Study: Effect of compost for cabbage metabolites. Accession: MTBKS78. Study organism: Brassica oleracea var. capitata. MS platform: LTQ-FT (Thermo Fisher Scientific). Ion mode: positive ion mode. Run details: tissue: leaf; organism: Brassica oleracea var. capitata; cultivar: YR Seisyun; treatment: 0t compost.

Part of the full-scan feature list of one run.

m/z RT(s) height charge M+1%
304.646 923 5.2e3 - -
143.118 925 1.0e4 - -
1148.759 925 8.4e3 - -
309.997 925 8.0e3 - -
381.035 927 2.2e4 - -
324.207 927 1.0e4 - -
469.339 927 5.8e3 - -
188.021 929 5.5e3 - -
818.913 935 1.5e4 - -
158.081 935 9.7e3 - -
1121.729 935 8.4e3 - -
551.330 935 5.2e3 - -
380.037 937 1.1e4 - -
199.108 937 1.0e4 - -
469.353 939 3.9e4 - -
381.035 939 1.9e4 - -
1147.755 939 1.9e4 - -
1139.651 939 1.6e4 - -
249.206 939 1.5e4 - -
189.015 939 1.1e4 - -
294.264 939 1.1e4 - -
198.185 939 9.4e3 - -
224.012 939 6.4e3 - -
810.938 941 1.2e4 - -
224.185 941 1.1e4 - -
540.593 941 6.7e3 - -
485.119 943 3.3e4 - -
195.088 943 1.0e4 - -
229.155 943 1.0e4 - -
540.604 943 8.6e3 - -
117.589 943 8.4e3 - -
304.645 943 5.3e3 - -
611.287 945 3.9e4 - -
1146.752 945 2.7e4 - -
188.020 945 1.2e4 - -
405.196 945 1.1e4 - -
540.946 948 2.9e4 - -
247.128 948 1.6e4 - -
551.351 950 2.5e4 - -
224.185 950 1.5e4 - -
294.264 950 1.3e4 - -
117.590 950 8.6e3 - -
610.305 952 7.5e3 - -
610.274 954 1.6e4 1 32
811.439 954 8.2e3 - -
392.147 956 1.2e4 - -
256.172 956 6.6e3 - -
381.035 961 2.0e4 - -
249.206 963 1.6e4 - -
380.037 963 1.2e4 - -
382.029 965 1.7e4 - -
1495.823 965 1.2e4 - -
308.000 965 1.2e4 - -
392.138 965 7.1e3 - -
378.018 965 6.6e3 - -
469.353 967 3.7e4 - -
198.185 967 1.1e4 - -
493.116 967 7.8e3 - -
304.646 967 6.9e3 - -
1118.645 969 1.2e4 1 75
342.174 971 1.3e4 - -
812.416 971 1.0e4 - -
405.447 971 7.3e3 - -
609.234 971 7.1e3 - -
1118.763 971 6.6e3 - -
405.459 971 6.0e3 - -
610.260 974 2.1e4 - -
381.035 974 1.8e4 - -
811.902 974 1.4e4 - -
641.270 974 1.1e4 - -
612.208 976 1.6e4 - -
607.264 976 7.3e3 - -
495.114 978 9.5e3 - -
188.016 981 1.5e4 - -
189.014 981 1.1e4 - -
189.018 981 1.0e4 - -
379.029 981 9.6e3 - -
294.263 981 8.6e3 - -
811.376 983 1.7e4 - -
142.097 983 9.4e3 - -
559.363 983 7.4e3 - -
1140.654 983 7.4e3 - -
612.288 985 7.8e3 - -
117.590 985 7.4e3 - -
224.012 985 5.2e3 - -
540.946 988 3.4e4 - -
372.128 988 2.6e4 - -
304.641 988 1.4e4 - -
224.186 988 1.3e4 - -
309.997 988 1.2e4 - -
448.188 989 2.0e4 - -
249.206 989 1.7e4 - -
448.181 989 1.6e4 - -
198.185 989 1.6e4 - -
376.020 989 6.0e3 - -
1101.735 993 8.9e3 - -
177.549 995 2.7e4 - -
177.548 995 2.7e4 - -
1080.320 995 2.7e4 - -
559.109 995 1.6e4 - -
